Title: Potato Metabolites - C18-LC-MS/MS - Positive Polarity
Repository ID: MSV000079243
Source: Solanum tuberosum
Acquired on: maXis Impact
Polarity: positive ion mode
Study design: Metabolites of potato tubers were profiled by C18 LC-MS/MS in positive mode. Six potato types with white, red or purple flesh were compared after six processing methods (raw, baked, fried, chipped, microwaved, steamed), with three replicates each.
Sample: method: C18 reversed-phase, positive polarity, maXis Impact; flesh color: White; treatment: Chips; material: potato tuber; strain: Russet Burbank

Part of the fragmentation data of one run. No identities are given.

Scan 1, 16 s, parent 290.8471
112.8946[11%]
114.8947[7%]
116.8961[9%]
122.9249[100%]
124.9217[24%]
140.0810[8%]
158.0785[7%]
162.8844[8%]
175.1259[10%]
176.1203[7%]
185.0331[12%]
191.9640[7%]
198.1145[7%]
206.8851[19%]
208.9709[23%]
216.1266[9%]
222.0183[11%]
228.1243[7%]

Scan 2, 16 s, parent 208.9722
104.1071[100%]
105.1109[15%]
106.1155[6%]
122.9249[10%]
124.9213[6%]
140.9547[5%]
156.9816[5%]
175.1270[5%]
182.0002[5%]

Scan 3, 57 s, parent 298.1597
108.0449[17%]
110.0598[21%]
123.0681[18%]
134.0923[15%]
151.0984[33%]
152.1066[16%]
164.0775[16%]
179.0910[17%]
193.0932[26%]
206.1165[24%]
209.1047[67%]
211.1102[18%]
212.1264[35%]
213.1269[16%]
222.1117[30%]
237.1343[100%]
238.1388[24%]
279.1352[19%]

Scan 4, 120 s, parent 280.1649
111.0450[55%]
133.0737[58%]
135.0911[57%]
137.0713[50%]
147.0907[51%]
149.1080[100%]
151.0889[40%]
152.0703[41%]
153.1007[66%]
161.0710[54%]
170.0812[39%]
175.0878[38%]
177.1015[76%]
189.1023[56%]
225.1208[60%]
261.1204[45%]
263.1413[38%]
280.1626[53%]

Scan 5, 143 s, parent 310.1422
148.0867[100%]
149.0903[15%]
160.0857[44%]
162.0926[11%]
192.0686[11%]
200.1168[11%]
202.0929[13%]
214.0976[19%]
219.1068[12%]
220.1058[18%]
232.1094[16%]
251.1025[20%]
256.1078[13%]
274.1187[22%]
291.1307[15%]
292.1291[41%]
308.1621[13%]
310.1431[37%]

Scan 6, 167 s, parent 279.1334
122.0569[26%]
133.0748[34%]
145.0790[21%]
147.0921[22%]
153.1093[19%]
159.0931[19%]
162.0569[21%]
175.0860[100%]
176.0889[23%]
189.1009[19%]
191.1541[20%]
193.0982[41%]
201.0997[28%]
233.1291[24%]
251.1397[22%]
263.1411[20%]
277.1526[21%]
279.1309[96%]

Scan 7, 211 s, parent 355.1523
135.0932[37%]
148.1024[35%]
150.0908[61%]
166.0898[29%]
191.0813[35%]
205.1018[30%]
207.1134[52%]
225.1238[40%]
226.1323[52%]
227.1144[30%]
233.0929[43%]
251.1020[50%]
269.1148[34%]
277.1169[41%]
335.1611[30%]
337.1371[34%]
353.1719[84%]
355.1518[100%]

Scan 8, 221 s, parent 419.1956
114.1042[32%]
202.0868[41%]
207.1109[44%]
214.1261[32%]
238.1232[45%]
251.1279[33%]
256.1356[41%]
273.1237[36%]
273.1710[30%]
280.1435[40%]
291.1364[28%]
298.1569[51%]
311.1601[29%]
315.1816[100%]
316.1825[30%]
417.1742[38%]
417.2113[70%]
419.1983[81%]

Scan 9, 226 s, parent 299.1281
87.0455[11%]
108.0458[12%]
148.0770[16%]
150.0567[11%]
150.0926[14%]
160.0407[11%]
160.0772[15%]
166.0879[14%]
175.0884[11%]
176.0724[15%]
178.0883[50%]
194.0831[100%]
204.0674[15%]
221.0943[15%]
222.0784[49%]
236.0935[17%]
246.0783[23%]
264.0886[19%]

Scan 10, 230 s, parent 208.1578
107.0619[18%]
108.0697[18%]
109.0776[9%]
121.0773[7%]
125.0720[6%]
133.0765[11%]
134.0845[4%]
136.0996[4%]
149.1087[100%]
150.1120[12%]

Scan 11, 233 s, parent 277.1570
105.0712[100%]
145.0818[35%]
146.0837[35%]
147.0924[36%]
149.1085[39%]
150.1141[31%]
151.0911[30%]
159.0928[55%]
173.1067[42%]
175.0876[39%]
175.1238[39%]
185.1064[33%]
199.1239[65%]
201.1030[31%]
217.1037[41%]
261.1245[40%]
275.1443[46%]
277.1555[97%]

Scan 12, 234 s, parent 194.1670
94.0694[11%]
107.0634[9%]
121.0772[50%]
122.0847[100%]
123.0888[23%]
131.0870[22%]
133.0768[27%]
135.0923[42%]
136.0981[13%]
137.1066[11%]
139.0870[10%]
145.0753[9%]
147.0928[26%]
148.0782[9%]
148.0982[9%]
159.0870[9%]
177.1390[50%]
178.1422[12%]

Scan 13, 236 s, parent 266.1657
112.1135[16%]
123.0459[100%]
124.0485[7%]
129.1393[4%]
165.0567[10%]
222.1151[39%]
223.1176[6%]

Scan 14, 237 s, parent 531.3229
165.0562[5%]
222.1150[100%]
223.1181[14%]
293.1895[76%]
294.1918[14%]
531.3231[19%]

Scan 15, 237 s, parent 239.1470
118.0639[43%]
120.0809[82%]
121.0762[46%]
123.0919[68%]
134.0947[47%]
135.0941[40%]
136.1010[46%]
147.0945[89%]
149.1090[63%]
161.1097[53%]
162.0925[68%]
175.1250[41%]
178.0885[74%]
180.1029[66%]
188.0708[44%]
190.0877[55%]
206.0842[100%]
223.1104[45%]

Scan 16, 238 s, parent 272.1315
87.0472[4%]
121.0664[6%]
123.0453[19%]
133.0765[4%]
156.0828[13%]
158.0973[6%]
160.0881[11%]
168.0823[7%]
169.0780[6%]
186.0932[100%]
187.0964[16%]
215.0845[5%]
222.1157[7%]
272.1319[17%]

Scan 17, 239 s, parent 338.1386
123.0564[12%]
124.0393[11%]
136.0769[8%]
147.0911[5%]
166.0888[5%]
175.0911[5%]
193.0990[5%]
194.0828[50%]
195.0879[5%]
209.0940[57%]
210.0782[100%]
211.0830[9%]
229.0966[6%]
247.1093[21%]
293.1159[9%]
319.1676[5%]
321.1117[17%]
336.1885[8%]

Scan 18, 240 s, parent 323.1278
95.0518[25%]
111.0454[100%]
147.0938[25%]
175.0865[84%]
176.0947[31%]
177.1406[27%]
192.1181[29%]
194.0879[26%]
201.1056[31%]
217.1017[25%]
219.0725[25%]
235.1111[26%]
245.0976[25%]
261.1280[27%]
303.1371[28%]
305.1522[35%]
321.1513[43%]
321.1877[67%]

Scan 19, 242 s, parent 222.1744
121.0778[28%]
122.0850[20%]
133.0772[5%]
139.0878[7%]
163.1256[100%]
164.1280[10%]

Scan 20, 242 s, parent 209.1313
80.0521[5%]
93.0590[44%]
108.0699[33%]
109.0773[38%]
120.0691[22%]
121.0782[13%]
125.0488[42%]
133.0768[10%]
135.0570[7%]
147.0934[29%]
148.1004[22%]
149.1088[30%]
163.1243[97%]
164.1291[13%]
166.0761[5%]
167.0838[6%]
191.1205[5%]
209.1306[100%]

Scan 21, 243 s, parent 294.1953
135.0944[36%]
147.0926[100%]
148.0962[42%]
148.1156[31%]
149.1094[33%]
161.1072[27%]
163.1255[26%]
165.1042[77%]
189.1043[33%]
189.1399[70%]
192.1036[44%]
209.1304[33%]
217.1349[80%]
219.1115[36%]
232.1236[28%]
235.1480[69%]
275.1433[37%]
276.1368[28%]

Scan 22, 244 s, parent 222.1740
121.0776[26%]
122.0852[19%]
123.0915[5%]
133.0777[10%]
134.0615[7%]
135.0928[9%]
137.1091[7%]
139.0884[6%]
145.0806[5%]
146.0862[5%]
147.0933[5%]
159.0917[5%]
161.1092[7%]
163.1250[100%]
164.1280[14%]
177.1381[6%]
178.0871[5%]
205.1403[5%]

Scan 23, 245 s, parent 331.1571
121.0688[43%]
133.0762[33%]
147.0928[28%]
151.0871[45%]
152.0730[34%]
175.0886[50%]
179.0842[80%]
198.0767[42%]
201.1044[30%]
203.1188[32%]
205.0960[32%]
217.1008[32%]
225.0907[100%]
226.0977[38%]
227.1201[34%]
249.1279[47%]
251.1073[29%]
295.1301[30%]

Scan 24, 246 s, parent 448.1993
132.0457[8%]
152.0716[8%]
164.0722[8%]
190.0892[7%]
213.0999[7%]
230.0941[9%]
259.1224[100%]
260.1254[12%]
261.1269[7%]
284.1162[22%]
301.1414[9%]
302.1300[21%]
324.1524[8%]
356.1733[7%]
406.1742[15%]
446.1965[17%]
446.2328[8%]
448.2054[30%]

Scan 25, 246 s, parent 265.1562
117.0349[38%]
123.0477[8%]
133.0769[10%]
135.0943[7%]
145.0303[100%]
146.0339[11%]
149.0623[28%]
150.0652[7%]
173.1116[7%]
175.0884[7%]
177.0574[94%]
178.0597[11%]
189.1404[9%]
205.1352[7%]
207.1518[10%]
215.1571[8%]
222.1129[10%]
265.1577[13%]

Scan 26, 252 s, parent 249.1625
121.0770[13%]
131.0615[9%]
137.1109[8%]
148.0427[7%]
149.0752[9%]
159.0935[8%]
160.0754[8%]
162.0795[7%]
163.0878[16%]
163.1254[7%]
176.0373[11%]
188.1295[7%]
193.0635[45%]
204.1176[9%]
231.1155[12%]
231.1529[8%]
247.1476[9%]
249.1628[100%]

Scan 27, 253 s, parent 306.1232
111.0464[53%]
159.0914[48%]
161.1088[46%]
172.0997[52%]
173.1075[50%]
189.1039[59%]
201.1431[47%]
203.1215[60%]
219.1155[49%]
221.1290[82%]
229.1376[93%]
246.1613[92%]
249.1235[45%]
259.1490[45%]
287.1781[92%]
288.1843[57%]
289.1591[50%]
304.1696[100%]

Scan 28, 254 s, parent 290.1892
111.0457[93%]
133.0748[93%]
145.0785[100%]
147.0914[61%]
148.0759[87%]
149.1099[65%]
159.0926[90%]
160.0864[52%]
163.1260[85%]
164.1289[60%]
187.1223[58%]
189.1064[55%]
192.0692[94%]
213.1375[57%]
226.0890[56%]
245.1354[55%]
247.1099[72%]
275.1438[75%]

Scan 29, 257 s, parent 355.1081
117.0353[8%]
135.0469[17%]
145.0308[18%]
163.0415[100%]
164.0454[7%]
353.1704[4%]

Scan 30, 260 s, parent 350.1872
98.0625[21%]
132.0826[19%]
134.0985[7%]
160.0780[23%]
163.0527[13%]
177.1051[7%]
184.0997[6%]
187.0896[8%]
188.0738[7%]
202.1018[7%]
205.1002[15%]
230.0947[7%]
245.1315[14%]
263.1421[6%]
290.1541[38%]
291.1389[100%]
292.1422[15%]
350.1882[53%]

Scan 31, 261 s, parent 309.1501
145.0798[100%]
159.0922[60%]
175.0898[52%]
183.0909[60%]
189.1417[60%]
200.0950[68%]
201.1038[58%]
201.1406[81%]
205.1014[51%]
213.1049[92%]
229.0988[46%]
231.1515[68%]
249.1613[76%]
289.1580[52%]
291.1402[75%]
307.1700[92%]
307.2054[68%]
309.1518[56%]

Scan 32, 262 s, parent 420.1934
97.0329[36%]
127.0413[40%]
160.0798[34%]
164.1321[37%]
166.0927[39%]
176.0942[33%]
187.0867[39%]
191.0885[37%]
192.0639[37%]
199.0865[33%]
239.1227[37%]
259.1520[33%]
273.1240[38%]
295.1455[33%]
313.1576[34%]
345.1613[33%]
402.1907[33%]
418.2002[100%]

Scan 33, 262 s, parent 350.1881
98.0598[31%]
132.0833[43%]
135.0972[27%]
160.0769[42%]
184.1012[29%]
202.1008[32%]
205.0983[28%]
205.1333[37%]
217.1366[33%]
248.1531[27%]
263.1442[29%]
277.1232[30%]
282.1255[29%]
290.1558[37%]
291.1375[90%]
292.1423[28%]
348.1975[52%]
350.1894[100%]

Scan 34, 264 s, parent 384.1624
105.0743[41%]
114.1045[43%]
149.1110[39%]
161.1036[40%]
177.1082[41%]
189.1065[45%]
216.1054[40%]
222.1153[46%]
237.1267[42%]
238.1380[69%]
240.1159[46%]
250.1384[65%]
252.1240[39%]
252.1562[43%]
255.1609[42%]
340.1651[39%]
382.1840[45%]
384.1652[100%]

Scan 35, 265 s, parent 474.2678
123.0461[9%]
165.0567[13%]
222.1165[100%]
223.1193[14%]
236.1324[11%]
474.2679[41%]

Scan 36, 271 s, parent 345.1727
146.0867[61%]
147.0944[47%]
149.1106[57%]
175.1243[48%]
179.1584[59%]
193.1015[53%]
197.0963[48%]
197.1136[49%]
201.1088[52%]
219.1193[66%]
229.0983[51%]
239.1078[80%]
263.1423[57%]
287.1198[54%]
288.1385[51%]
330.1506[51%]
343.1696[69%]
343.2215[100%]

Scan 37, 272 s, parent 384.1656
95.0638[63%]
130.0650[65%]
144.0831[100%]
148.0763[61%]
148.1144[61%]
149.1132[54%]
153.0512[56%]
161.1083[57%]
196.1108[54%]
202.0863[62%]
235.1313[78%]
238.1328[70%]
252.1525[72%]
262.1399[57%]
270.1318[62%]
278.1515[55%]
382.1496[83%]
382.1883[100%]

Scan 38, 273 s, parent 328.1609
121.0681[29%]
145.0311[55%]
169.0778[25%]
177.0555[100%]
187.0973[27%]
197.0732[27%]
198.0994[30%]
201.1434[24%]
202.1265[49%]
217.1376[28%]
226.0873[27%]
239.1183[23%]
242.1206[25%]
267.1167[30%]
269.1370[36%]
285.1415[26%]
309.1296[39%]
326.1583[28%]

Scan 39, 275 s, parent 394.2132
124.0793[30%]
144.0848[30%]
159.0937[33%]
162.1291[66%]
187.0976[36%]
190.0840[37%]
193.0972[29%]
202.0918[30%]
206.1231[100%]
207.1224[46%]
227.1204[32%]
231.1192[37%]
248.1440[40%]
257.1004[30%]
279.1346[32%]
315.1799[29%]
375.1612[31%]
392.2206[73%]

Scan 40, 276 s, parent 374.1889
95.0652[40%]
111.0462[59%]
136.0789[38%]
144.0828[100%]
145.0796[42%]
148.0784[39%]
175.0891[35%]
188.0791[35%]
189.1051[45%]
205.1010[94%]
229.1271[35%]
244.1004[36%]
245.0986[40%]
245.1371[68%]
296.1468[56%]
310.1571[36%]
358.1457[41%]
372.1966[92%]

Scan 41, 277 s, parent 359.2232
120.0842[77%]
156.0842[49%]
168.0842[69%]
180.0826[69%]
186.0948[57%]
194.1013[65%]
196.0797[100%]
198.0982[51%]
200.0729[47%]
210.0964[74%]
212.0741[49%]
238.0929[69%]
242.0878[51%]
266.0884[61%]
271.1140[59%]
284.0977[69%]
301.1298[54%]
357.1906[57%]

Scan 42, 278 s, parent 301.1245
156.0833[49%]
158.0659[51%]
163.1236[62%]
167.0736[47%]
168.0861[48%]
172.0793[50%]
179.1215[51%]
182.1020[48%]
186.0963[100%]
187.0920[61%]
196.0783[65%]
201.1035[48%]
210.0958[74%]
215.0878[53%]
215.1197[64%]
227.1574[57%]
299.1455[52%]
299.1804[61%]

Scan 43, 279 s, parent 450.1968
111.0454[30%]
134.1001[62%]
148.1153[100%]
150.1292[25%]
160.0769[25%]
162.0916[31%]
202.0908[25%]
244.1049[38%]
260.0974[38%]
260.1332[28%]
283.1470[25%]
302.1114[26%]
323.1633[26%]
325.1585[29%]
327.1405[42%]
355.1375[61%]
369.1536[36%]
448.2289[46%]

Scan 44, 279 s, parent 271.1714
121.0662[48%]
124.0396[62%]
134.0628[100%]
135.0973[55%]
161.1101[68%]
162.1289[63%]
176.1087[85%]
179.1197[50%]
180.1041[75%]
183.0968[61%]
185.1111[66%]
186.0970[60%]
187.1247[48%]
192.1011[55%]
198.0949[60%]
200.1062[51%]
253.1361[47%]
254.1308[51%]

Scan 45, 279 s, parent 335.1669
107.0509[65%]
137.0730[48%]
149.0743[44%]
149.1109[42%]
151.0891[41%]
161.1109[40%]
173.1109[52%]
179.0848[88%]
189.1085[41%]
212.1312[100%]
213.1055[47%]
245.1303[46%]
249.1256[42%]
257.1334[66%]
260.1281[41%]
279.1427[44%]
333.1877[74%]
335.1656[89%]

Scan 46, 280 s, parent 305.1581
94.0711[10%]
108.0827[20%]
137.1105[10%]
163.1246[11%]
173.1096[10%]
176.1122[11%]
189.0729[10%]
191.0825[11%]
192.1066[23%]
194.1216[100%]
195.1246[11%]
201.1050[21%]
215.1203[11%]
219.1174[19%]
227.0872[10%]
270.1296[15%]
287.1779[10%]
288.1395[33%]

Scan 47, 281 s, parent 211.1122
80.0509[8%]
94.0323[16%]
94.0675[12%]
107.0750[14%]
122.0992[83%]
123.1003[13%]
134.0865[9%]
135.0945[19%]
146.0858[13%]
149.1103[37%]
150.1175[13%]
161.1106[100%]
162.1151[23%]
167.0665[6%]
168.1053[9%]
194.0841[8%]
195.0962[26%]
209.1319[8%]

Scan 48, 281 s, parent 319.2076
134.0634[24%]
147.0961[24%]
151.0914[27%]
172.0766[23%]
173.1113[30%]
185.1139[28%]
187.0895[42%]
198.0933[24%]
203.0846[41%]
209.1327[25%]
227.1241[31%]
231.1163[26%]
233.1295[31%]
245.1313[42%]
259.1201[23%]
301.1993[25%]
317.1975[45%]
319.2079[100%]

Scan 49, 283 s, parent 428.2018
121.0694[37%]
127.0398[39%]
148.0801[45%]
152.0740[36%]
191.1175[44%]
205.1015[46%]
214.0882[40%]
235.1184[43%]
279.1338[39%]
302.1595[37%]
303.1770[43%]
369.1568[46%]
410.1897[35%]
410.1998[36%]
411.2151[35%]
412.1970[49%]
426.2124[78%]
428.1961[100%]

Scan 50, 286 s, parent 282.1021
103.0570[21%]
117.0698[19%]
119.0569[20%]
120.0831[100%]
121.0768[22%]
122.0630[18%]
133.0774[20%]
147.0968[19%]
151.0861[19%]
158.0807[21%]
161.1140[29%]
166.0923[19%]
172.0807[41%]
173.1125[22%]
176.1322[18%]
200.0740[41%]
205.1372[21%]
280.1374[19%]

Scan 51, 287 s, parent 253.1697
93.0589[7%]
94.0672[24%]
95.0708[4%]
106.0681[5%]
120.0801[4%]
122.0844[9%]
123.0935[8%]
130.0673[4%]
147.0935[4%]
148.1143[24%]
149.1137[5%]
152.0728[9%]
165.1407[8%]
166.1259[8%]
194.1205[100%]
195.1238[11%]
219.1533[5%]
251.1799[7%]

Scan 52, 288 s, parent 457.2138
192.1080[64%]
200.0859[58%]
204.1102[62%]
233.1026[60%]
236.0981[70%]
238.1181[62%]
254.1407[56%]
287.1961[56%]
312.1421[68%]
344.1525[58%]
356.1508[62%]
399.1872[62%]
413.2010[67%]
441.2036[70%]
454.2443[66%]
455.1937[75%]
455.2233[100%]
455.2581[99%]

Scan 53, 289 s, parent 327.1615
108.0486[32%]
146.0627[37%]
173.1051[31%]
178.1261[36%]
179.0836[77%]
183.1055[32%]
196.0739[33%]
203.1239[45%]
222.0767[30%]
222.1138[66%]
225.1269[48%]
242.0854[100%]
243.0858[40%]
249.1242[43%]
250.1125[59%]
251.1554[35%]
310.1384[40%]
325.2071[41%]

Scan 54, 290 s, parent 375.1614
130.0510[48%]
156.0829[30%]
168.0825[42%]
182.0993[25%]
185.0888[24%]
186.0943[50%]
194.1003[28%]
206.0996[39%]
224.1111[41%]
234.0953[27%]
252.1044[65%]
268.1014[79%]
270.1160[23%]
280.1003[93%]
294.1166[33%]
298.1105[100%]
299.1816[23%]
315.1378[24%]

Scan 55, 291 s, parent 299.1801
91.0561[8%]
105.0714[100%]
139.0525[19%]
149.0759[8%]
163.1239[8%]
175.0881[8%]
188.1168[7%]
195.1158[7%]
213.1092[7%]
226.0864[7%]
226.1118[7%]
239.1078[11%]
256.1011[7%]
256.1476[8%]
271.1425[9%]
297.1267[8%]
297.1676[8%]
299.1801[17%]

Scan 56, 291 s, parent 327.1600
108.0462[7%]
136.0408[11%]
150.0572[9%]
160.0419[10%]
166.0523[17%]
178.1256[29%]
194.0467[6%]
194.1196[17%]
222.1153[87%]
223.1183[10%]
224.1303[24%]
237.1269[7%]
249.1276[14%]
250.1117[100%]
251.1139[11%]
264.1263[23%]
274.1119[36%]
292.1224[33%]

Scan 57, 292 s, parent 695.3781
221.1315[3%]
222.1172[46%]
223.1194[6%]
293.1914[25%]
294.1943[4%]
457.2405[4%]
474.2664[2%]
513.3148[3%]
531.3253[5%]
695.3791[100%]

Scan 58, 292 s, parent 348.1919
112.1141[5%]
123.0462[100%]
124.0489[6%]
137.0615[4%]
165.0567[12%]
222.1161[79%]
223.1186[9%]
293.1907[26%]
294.1936[5%]

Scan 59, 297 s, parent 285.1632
107.0515[26%]
109.0767[29%]
122.0883[31%]
133.0773[41%]
146.0599[25%]
160.0956[30%]
182.0941[31%]
186.0997[28%]
189.1065[28%]
194.1047[38%]
199.1240[31%]
203.1144[28%]
213.1044[38%]
224.1025[26%]
229.1380[28%]
231.1172[42%]
241.1370[30%]
285.1630[100%]

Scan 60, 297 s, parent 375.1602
105.0729[60%]
134.0810[36%]
146.0994[36%]
171.0945[41%]
174.0866[38%]
177.1410[34%]
187.0854[38%]
201.1073[36%]
234.1282[43%]
242.1198[100%]
252.1360[35%]
270.1163[48%]
288.1343[38%]
299.1791[44%]
315.1395[36%]
315.1670[38%]
373.1988[37%]
373.2200[42%]

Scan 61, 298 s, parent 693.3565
163.0399[17%]
165.0556[4%]
220.1004[9%]
221.1309[7%]
222.1148[88%]
223.1185[11%]
293.1892[85%]
294.1931[14%]
455.2202[4%]
457.2371[4%]
513.3097[4%]
531.3230[33%]
532.3272[8%]
678.3496[4%]
691.3290[4%]
693.3571[100%]

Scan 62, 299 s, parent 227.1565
94.0686[11%]
105.0706[7%]
109.0838[5%]
121.0767[9%]
135.0921[9%]
136.0984[15%]
137.1012[7%]
167.0871[5%]
168.0718[4%]
169.0787[5%]
170.0703[6%]
181.0781[23%]
182.0852[6%]
186.0780[4%]
194.0862[6%]
209.1094[100%]
210.1118[15%]
227.1562[15%]

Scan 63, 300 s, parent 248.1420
94.0682[4%]
121.0766[8%]
133.0741[8%]
134.0699[5%]
136.1120[5%]
146.0726[32%]
147.0803[100%]
148.0866[30%]
160.0891[30%]
161.0914[6%]
186.1054[4%]
187.1111[10%]
188.1182[5%]
191.1550[4%]
202.1354[89%]
203.1376[12%]
204.1492[9%]
248.1418[22%]

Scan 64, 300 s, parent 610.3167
114.1033[12%]
127.0391[12%]
134.0633[12%]
137.0599[17%]
194.0836[22%]
222.1150[77%]
248.1357[14%]
284.1327[12%]
305.1107[13%]
350.1307[12%]
358.1663[23%]
372.1688[14%]
410.2008[13%]
475.2732[13%]
595.2567[13%]
607.2828[14%]
608.2917[47%]
610.3162[100%]

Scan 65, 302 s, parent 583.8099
123.0478[10%]
165.0539[16%]
221.1009[8%]
222.1144[100%]
223.1172[21%]
228.1007[7%]
248.1012[9%]
293.1879[16%]
294.1950[8%]
378.1833[9%]
382.7143[8%]
472.2560[7%]
499.2441[8%]
581.2557[12%]
581.2656[10%]
581.2999[18%]
582.2608[9%]
583.8094[42%]

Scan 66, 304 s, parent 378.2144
108.0423[36%]
111.0436[31%]
132.0836[30%]
148.1113[71%]
149.0760[34%]
162.0945[30%]
173.1121[31%]
176.0783[33%]
176.1072[44%]
178.0926[40%]
191.1192[31%]
205.1342[30%]
221.1320[31%]
261.1365[34%]
319.1676[70%]
333.1942[30%]
376.2320[38%]
378.2116[100%]

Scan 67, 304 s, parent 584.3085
111.0444[19%]
123.0443[20%]
136.0782[15%]
146.0582[14%]
165.0582[14%]
216.1224[15%]
222.1134[100%]
223.1178[16%]
237.0811[12%]
293.1855[18%]
322.1439[13%]
354.1386[17%]
457.7330[16%]
565.2571[16%]
567.2655[14%]
582.2272[22%]
582.2783[28%]
584.3040[52%]

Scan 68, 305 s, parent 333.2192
105.0727[25%]
108.0477[17%]
121.0683[19%]
130.0656[21%]
145.0274[18%]
148.0825[16%]
159.0824[19%]
177.0601[26%]
182.0837[18%]
187.0885[19%]
212.1071[17%]
227.1209[17%]
245.1308[25%]
252.1514[17%]
255.1893[19%]
270.1612[19%]
272.0947[17%]
333.2186[100%]

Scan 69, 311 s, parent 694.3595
123.0448[8%]
165.0553[6%]
222.1129[83%]
223.1166[13%]
292.1761[5%]
292.6793[5%]
293.1873[24%]
294.1895[7%]
457.2304[6%]
457.7351[6%]
458.2234[6%]
493.2690[12%]
493.7662[9%]
612.3365[5%]
612.8412[6%]
691.2939[7%]
692.3282[7%]
694.3592[100%]

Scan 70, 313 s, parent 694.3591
112.1120[5%]
123.0434[10%]
164.0800[4%]
165.0545[7%]
221.1287[6%]
222.1129[91%]
223.1175[13%]
292.2031[4%]
293.1881[24%]
457.7328[8%]
458.2357[7%]
493.2719[10%]
493.7701[4%]
531.3234[4%]
612.3268[6%]
691.3336[4%]
692.3209[6%]
694.3585[100%]

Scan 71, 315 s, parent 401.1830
112.0887[39%]
160.0757[39%]
197.0723[29%]
212.1068[35%]
214.1236[100%]
224.1093[22%]
226.0847[24%]
239.1178[43%]
246.1127[22%]
256.1425[63%]
257.1311[45%]
258.1143[35%]
273.1719[53%]
280.1378[32%]
283.1086[44%]
300.1348[35%]
399.2053[24%]
401.1866[58%]

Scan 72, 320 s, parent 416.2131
91.0557[34%]
108.0438[16%]
120.0508[18%]
123.0452[69%]
134.0604[19%]
137.0589[98%]
165.0565[25%]
176.1054[27%]
213.1034[26%]
216.0993[16%]
222.1132[100%]
223.1143[19%]
241.1339[18%]
248.1240[16%]
258.1106[18%]
268.1032[22%]
293.1866[35%]
414.3351[21%]

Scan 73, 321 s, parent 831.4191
195.0777[6%]
205.1111[6%]
222.1122[21%]
293.1861[8%]
358.1631[6%]
429.2421[7%]
500.1940[6%]
577.2299[6%]
695.3747[8%]
723.7875[6%]
796.3278[8%]
814.2918[6%]
816.3192[6%]
828.3757[7%]
828.4302[7%]
829.3058[6%]
829.3962[6%]
831.4175[100%]

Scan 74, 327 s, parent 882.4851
110.0739[3%]
111.0454[3%]
159.0879[3%]
162.0904[2%]
193.0900[2%]
195.0710[2%]
289.1191[2%]
342.7237[2%]
374.1950[2%]
424.1819[2%]
543.7664[2%]
563.2245[2%]
580.2084[2%]
696.9561[2%]
868.6754[2%]
878.4468[4%]
880.4791[5%]
882.4840[100%]
